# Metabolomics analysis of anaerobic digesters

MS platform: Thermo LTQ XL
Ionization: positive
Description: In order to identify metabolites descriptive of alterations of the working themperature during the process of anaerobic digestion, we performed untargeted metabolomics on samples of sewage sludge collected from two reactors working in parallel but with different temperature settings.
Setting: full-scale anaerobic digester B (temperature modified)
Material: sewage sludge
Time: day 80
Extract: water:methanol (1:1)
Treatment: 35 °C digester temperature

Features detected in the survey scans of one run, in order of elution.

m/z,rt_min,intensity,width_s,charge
79.989,1.52,1.5e5,17,-
378.321,1.52,1.1e4,15,-
438.378,1.53,2.0e4,22,-
175.096,1.55,9.4e4,31,-
210.133,1.55,5.5e4,30,-
324.069,1.55,7.3e3,6,-
306.263,1.56,2.1e4,58,-
212.149,1.58,5.2e4,40,-
285.031,1.59,8.6e3,45,-
196.126,1.61,2.0e4,27,-
424.362,1.61,9.9e3,44,-
512.414,1.61,9.1e3,19,-
377.325,1.61,8.7e3,16,-
79.989,1.62,1.9e5,5,-
718.057,1.62,8.2e3,19,-
83.060,1.64,5.6e4,30,-
142.016,1.64,1.9e4,94,-
141.066,1.64,1.0e4,24,-
707.075,1.65,2.7e4,27,-
710.069,1.65,7.6e3,14,-
605.034,1.67,7.4e3,10,-
88.063,1.68,1.0e4,12,-
452.393,1.68,9.0e3,71,-
59.060,1.71,2.8e5,13,-
287.113,1.71,8.0e3,9,-
101.070,1.74,1.1e4,47,-
56.049,1.74,8.0e3,7,-
64.015,1.79,1.9e5,21,-
287.116,1.79,1.8e4,43,-
324.069,1.79,9.1e3,12,-
394.352,1.81,1.3e4,78,-
81.044,1.81,1.1e4,4,-
512.414,1.81,1.0e4,13,-
59.060,1.82,2.5e5,12,-
391.284,1.82,8.1e3,22,-
733.996,1.82,7.9e3,19,-
114.091,1.85,1.5e4,32,-
81.987,1.88,1.2e4,14,-
144.138,1.88,8.4e3,5,-
64.015,1.90,1.6e5,4,-
130.159,1.91,1.1e4,6,-
266.124,1.93,1.2e4,32,-
194.070,1.93,1.2e4,26,-
261.130,1.94,2.0e4,66,-
88.063,1.94,1.4e4,18,-
141.066,1.94,9.6e3,10,-
731.999,1.94,9.5e3,9,-
177.043,1.97,2.6e5,19,-
60.044,1.97,2.3e5,28,-
716.060,1.97,1.3e4,23,-
234.041,1.97,1.2e4,15,-
196.067,1.97,8.1e3,15,-
59.060,1.99,2.5e5,6,-
64.015,1.99,1.8e5,6,-
83.060,2.00,1.6e4,10,-
344.041,2.02,8.7e3,48,-
79.989,2.03,2.9e5,25,-
81.988,2.05,1.5e4,10,-
105.090,2.06,7.3e3,22,-
165.113,2.08,9.6e3,13,-
285.032,2.08,8.5e3,17,-
64.015,2.11,2.1e5,6,-
82.052,2.11,8.9e3,65,-
79.989,2.12,3.0e5,10,-
279.159,2.12,1.2e4,8,-
122.096,2.12,9.9e3,66,-
60.044,2.14,2.3e5,11,-
239.148,2.15,1.3e5,74,1
64.015,2.20,2.0e5,6,-
136.061,2.20,7.7e3,31,-
219.122,2.22,2.9e4,70,-
114.091,2.22,1.5e4,4,-
274.267,2.22,8.7e3,28,-
733.996,2.22,8.7e3,26,-
256.175,2.23,6.0e4,78,-
274.279,2.23,8.8e3,17,-
276.280,2.25,8.6e3,34,-
254.159,2.28,5.0e4,59,-
83.060,2.28,1.6e4,22,-
64.015,2.29,2.7e5,9,-
59.060,2.29,2.4e5,10,1
105.042,2.32,7.8e3,29,-
59.060,2.34,2.4e5,9,-
204.903,2.40,8.4e3,28,-
272.170,2.40,8.3e3,11,-
81.987,2.41,1.6e4,30,-
64.015,2.43,2.6e5,5,1
159.043,2.43,2.5e4,33,-
206.900,2.45,1.5e4,20,-
79.029,2.45,7.6e3,40,-
114.091,2.48,1.2e4,30,-
124.087,2.48,7.8e3,6,-
274.280,2.48,7.6e3,16,-
60.044,2.49,2.8e5,12,-
406.202,2.51,1.4e4,38,-
731.999,2.51,1.0e4,25,-
344.041,2.51,7.8e3,27,-
164.110,2.57,1.2e5,41,1
242.284,2.58,3.2e4,35,-
114.091,2.64,1.3e4,38,-
735.993,2.64,9.8e3,19,-
228.178,2.64,7.5e3,8,-
59.060,2.66,2.3e5,5,-
276.280,2.67,9.8e3,16,-
194.070,2.69,1.0e4,15,-
255.163,2.69,7.4e3,8,-
64.015,2.72,1.4e5,4,-
302.305,2.72,1.4e4,14,-
275.277,2.75,1.2e5,61,-
274.268,2.75,1.4e4,9,-
193.143,2.75,8.0e3,15,-
408.368,2.77,7.4e3,48,-
177.043,2.78,1.5e5,23,-
83.060,2.78,4.0e4,26,-
274.280,2.78,8.8e3,20,-
234.040,2.78,8.3e3,15,-
482.404,2.80,1.6e4,50,-
605.034,2.80,7.6e3,5,-
88.063,2.81,9.9e3,21,-
137.045,2.83,1.4e5,9,-
227.175,2.83,4.6e4,42,-
301.205,2.83,9.9e3,38,-
468.388,2.84,9.9e3,28,-
718.056,2.84,7.9e3,12,-
350.326,2.84,7.3e3,7,-
526.430,2.86,1.3e4,11,-
716.060,2.86,1.0e4,34,-
300.201,2.87,7.4e4,87,-
318.300,2.87,2.9e4,22,-
274.267,2.87,1.0e4,7,-
228.178,2.87,8.3e3,6,-
59.060,2.89,2.0e5,11,-
259.115,2.90,1.1e4,62,-
165.109,2.92,7.6e3,6,-
305.157,2.95,1.7e4,20,-
230.247,2.95,9.2e3,33,-
283.174,2.96,3.1e4,94,-
459.350,2.96,7.4e3,42,-
81.044,2.99,8.7e3,17,-
88.075,3.04,2.3e5,16,-
286.118,3.04,8.8e3,4,-
133.027,3.04,8.0e3,18,-
69.044,3.06,1.4e5,9,-
136.061,3.06,7.8e4,9,-
268.097,3.07,7.9e3,7,-
181.027,3.10,2.5e4,25,-
267.046,3.12,1.1e4,12,-
59.060,3.13,1.5e5,16,-
252.113,3.13,9.7e3,18,-
719.060,3.13,7.5e3,6,-
69.044,3.15,1.8e5,5,-
214.016,3.15,1.6e4,12,-
111.066,3.15,9.5e3,7,-
79.989,3.16,3.1e5,7,-
88.075,3.16,3.1e5,7,-
60.044,3.16,2.5e5,12,1
64.015,3.16,2.1e5,6,-
136.061,3.18,1.7e5,7,-
268.108,3.18,9.7e3,7,-
157.993,3.18,8.8e3,17,-
69.044,3.20,2.2e5,7,-
268.097,3.20,1.3e4,15,-
112.895,3.20,7.7e3,9,-
105.042,3.20,7.4e3,12,-
145.097,3.24,2.3e4,20,-
146.980,3.24,2.2e4,47,-
96.921,3.24,9.9e3,17,-
253.106,3.29,9.7e3,34,-
252.102,3.31,7.8e3,14,-
252.104,3.32,9.5e3,13,-
88.075,3.34,3.5e5,10,1
60.044,3.34,2.7e5,9,-
268.109,3.34,1.3e4,16,-
252.114,3.34,9.6e3,25,-
64.015,3.35,2.0e5,5,-
136.061,3.35,1.6e5,7,-
159.043,3.35,1.1e5,43,-
224.114,3.35,9.8e3,36,-
200.902,3.35,9.4e3,19,-
287.116,3.38,3.9e4,31,-
148.096,3.40,3.7e4,43,-
268.098,3.40,1.4e4,10,-
268.110,3.40,7.8e3,29,-
69.044,3.41,2.7e5,12,-
64.015,3.43,2.7e5,12,-
111.066,3.43,1.2e4,8,-
74.096,3.46,4.8e4,25,-
81.987,3.46,1.7e4,30,-
164.110,3.48,7.9e4,19,-
175.001,3.48,1.4e4,41,-
182.948,3.48,1.3e4,11,-
269.100,3.48,1.1e4,28,-
321.131,3.48,7.7e3,22,-
213.054,3.49,1.6e4,70,-
179.972,3.49,1.3e4,13,-
199.038,3.55,1.2e4,26,-
69.044,3.57,3.1e5,8,-
59.060,3.57,1.4e5,18,-
81.044,3.57,8.3e3,12,-
96.921,3.59,7.8e3,18,-
283.026,3.60,7.6e3,31,-
60.044,3.62,2.9e5,8,1
141.032,3.62,8.0e3,15,-
136.061,3.65,2.6e5,16,-
287.116,3.65,3.8e4,10,-
118.086,3.65,1.1e4,33,-
163.017,3.68,4.7e4,38,-
69.044,3.70,2.9e5,9,-
64.015,3.70,2.6e5,7,-
59.060,3.70,1.3e5,5,-
268.098,3.70,1.2e4,5,-
196.027,3.70,8.9e3,29,-
138.049,3.73,6.7e4,17,-
59.060,3.76,1.3e5,9,-
287.116,3.76,3.5e4,8,1
111.066,3.76,1.8e4,32,-
69.044,3.77,3.1e5,11,-
64.015,3.77,2.4e5,8,-
74.096,3.77,5.3e4,19,-
81.988,3.77,1.8e4,27,-
203.139,3.77,8.8e3,17,-
164.110,3.79,7.6e4,5,-
89.079,3.79,7.9e3,8,-
138.042,3.82,1.6e4,35,-
137.040,3.84,9.1e3,9,-
138.049,3.85,5.7e4,38,-
64.015,3.87,2.6e5,5,-
60.044,3.87,2.4e5,7,1
164.110,3.87,7.9e4,13,-
272.100,3.87,7.7e3,14,-
69.044,3.90,2.6e5,5,-
64.015,3.92,3.0e5,12,-
69.044,3.93,3.0e5,15,-
179.040,3.93,7.3e3,14,-
60.044,3.95,2.9e5,8,-
225.054,3.95,6.3e4,129,1
253.093,3.95,5.7e4,59,-
359.068,3.95,9.9e3,18,-
291.048,3.98,1.5e4,60,-
198.922,3.98,9.4e3,11,-
259.107,3.99,1.4e4,8,-
89.079,3.99,8.0e3,8,-
136.061,4.04,3.3e5,7,1
59.060,4.04,1.4e5,6,-
287.116,4.06,4.0e4,25,-
268.097,4.06,8.9e3,12,-
164.110,4.07,7.7e4,4,-
114.091,4.07,1.1e4,28,-
136.061,4.09,3.5e5,3,1
60.044,4.09,2.9e5,4,-
142.016,4.09,5.7e4,63,-
60.044,4.20,3.1e5,9,-
74.096,4.20,6.1e4,42,-
177.032,4.20,1.7e4,8,-
345.231,4.20,9.9e3,25,-
287.116,4.25,3.7e4,7,-
164.110,4.26,8.0e4,16,-
64.015,4.28,2.9e5,15,1
111.066,4.28,2.6e4,22,-
370.331,4.29,7.7e3,33,-
99.055,4.29,7.2e3,24,-
118.086,4.31,1.0e4,29,-
162.946,4.32,1.2e4,34,-
300.053,4.32,1.2e4,44,-
105.042,4.32,8.1e3,13,-
73.039,4.32,7.8e3,47,-
112.050,4.32,7.5e3,24,-
377.145,4.34,3.0e4,57,1
59.060,4.35,1.3e5,12,-
114.091,4.35,1.0e4,24,-
213.054,4.37,1.5e4,31,-
286.107,4.37,8.4e3,22,-
136.061,4.40,3.6e5,3,-
159.043,4.40,9.9e4,40,-
81.044,4.40,7.5e3,24,-
88.074,4.42,9.2e3,7,-
344.228,4.43,5.8e4,89,-
199.180,4.43,1.3e4,39,-
60.044,4.46,2.7e5,9,-
327.201,4.48,8.4e3,62,-
59.060,4.51,1.5e5,5,-
164.037,4.51,1.3e4,46,-
452.394,4.51,7.7e3,107,-
60.044,4.53,3.1e5,11,-
244.190,4.53,6.4e4,13,1
226.180,4.53,1.9e4,8,-
168.068,4.53,9.2e3,12,-
64.015,4.54,2.9e5,8,-
96.921,4.54,9.4e3,36,-
159.043,4.56,9.7e4,9,-
123.092,4.57,1.0e4,33,-
89.079,4.57,9.0e3,26,-
142.016,4.59,4.7e4,70,-
113.070,4.59,9.5e3,27,-
69.044,4.61,2.4e5,11,-
60.044,4.62,2.8e5,8,-
59.060,4.62,1.6e5,13,-
168.068,4.64,8.9e3,10,-
287.116,4.65,4.8e4,27,-
139.050,4.67,3.2e4,14,-
136.061,4.68,3.5e5,14,-
286.107,4.68,9.1e3,31,-
81.987,4.72,2.4e4,29,-
64.015,4.73,3.5e5,4,-
113.071,4.73,1.3e4,28,-
230.175,4.73,1.2e4,10,-
80.993,4.73,8.4e3,24,-
159.043,4.76,8.4e4,42,-
350.326,4.76,9.0e3,28,-
69.044,4.81,2.4e5,4,-
59.060,4.81,1.5e5,8,-
114.091,4.81,1.3e4,26,-
269.107,4.81,9.3e3,10,-
64.015,4.82,2.5e5,4,-
242.080,4.82,3.8e4,118,-
89.079,4.82,1.3e4,12,-
300.965,4.82,1.0e4,21,-
105.042,4.82,7.9e3,24,-
73.039,4.82,7.3e3,13,-
60.044,4.86,2.8e5,12,-
69.044,4.95,2.4e5,10,-
64.015,4.97,2.7e5,4,-
124.087,4.97,9.4e3,11,-
288.117,5.00,7.8e3,16,-
286.105,5.00,7.7e3,26,-
213.054,5.01,1.5e4,38,-
105.042,5.01,9.3e3,8,-
178.072,5.03,9.1e3,33,-
69.044,5.04,3.1e5,12,-
151.096,5.04,1.4e4,108,-
172.152,5.04,8.5e3,16,-
570.456,5.06,7.9e3,21,-
118.086,5.08,9.5e3,10,-
113.071,5.09,1.2e4,19,-
179.972,5.09,1.2e4,11,-
99.055,5.11,1.1e4,9,-
124.086,5.11,1.1e4,16,-
165.113,5.11,7.8e3,11,-
200.902,5.12,8.5e3,16,-
83.060,5.14,3.3e4,52,-
267.172,5.14,9.2e3,97,-
67.029,5.14,8.0e3,6,-
64.015,5.15,3.3e5,4,-
164.056,5.17,1.0e4,25,-
399.259,5.17,8.4e3,25,-
168.933,5.17,7.8e3,8,-
207.043,5.20,8.9e3,29,-
118.086,5.21,1.5e4,20,-
113.070,5.21,1.5e4,16,-
268.098,5.21,9.6e3,6,-
286.108,5.21,8.3e3,7,-
60.044,5.23,2.7e5,8,-
397.294,5.23,8.0e3,24,-
414.321,5.25,3.7e4,203,-
193.143,5.25,8.4e3,68,-
59.060,5.26,2.5e5,15,-
111.066,5.28,4.2e4,34,-
126.066,5.28,2.3e4,37,-
287.116,5.31,8.1e4,42,-
161.091,5.31,2.2e4,25,-
269.088,5.32,1.8e5,62,1
286.120,5.32,1.6e4,11,-
307.043,5.34,2.5e4,24,-
230.247,5.34,1.0e4,33,-
394.352,5.34,9.5e3,32,-
69.044,5.38,2.8e5,6,-
242.113,5.38,1.9e4,47,-
105.042,5.38,1.5e4,6,-
284.098,5.38,1.2e4,18,-
288.117,5.38,9.6e3,17,-
96.921,5.38,8.6e3,35,-
133.071,5.38,8.1e3,24,-
364.342,5.38,7.5e3,18,-
81.044,5.40,9.7e3,7,-
164.110,5.41,2.4e5,34,-
175.107,5.41,1.7e4,14,-
100.112,5.41,7.7e3,11,-
198.922,5.45,1.7e4,5,-
526.430,5.45,1.2e4,55,-
325.073,5.45,9.1e3,11,-
99.055,5.45,8.2e3,22,-
371.298,5.46,1.2e4,77,-
391.284,5.46,1.1e4,94,-
168.933,5.46,9.0e3,22,-
59.060,5.49,2.7e5,12,-
118.086,5.49,9.4e3,7,-
370.295,5.51,4.6e4,122,-
263.009,5.51,1.2e4,85,-
286.122,5.52,1.1e4,7,-
496.419,5.52,9.6e3,31,-
60.044,5.54,3.3e5,6,-
114.091,5.55,1.3e4,18,-
166.974,5.55,1.2e4,22,-
73.039,5.55,1.0e4,22,-
270.083,5.55,7.8e3,17,-
246.242,5.55,7.4e3,13,-
69.044,5.57,3.3e5,8,1
152.959,5.57,8.6e3,21,-
172.152,5.60,7.4e3,47,-
60.044,5.61,2.9e5,6,-
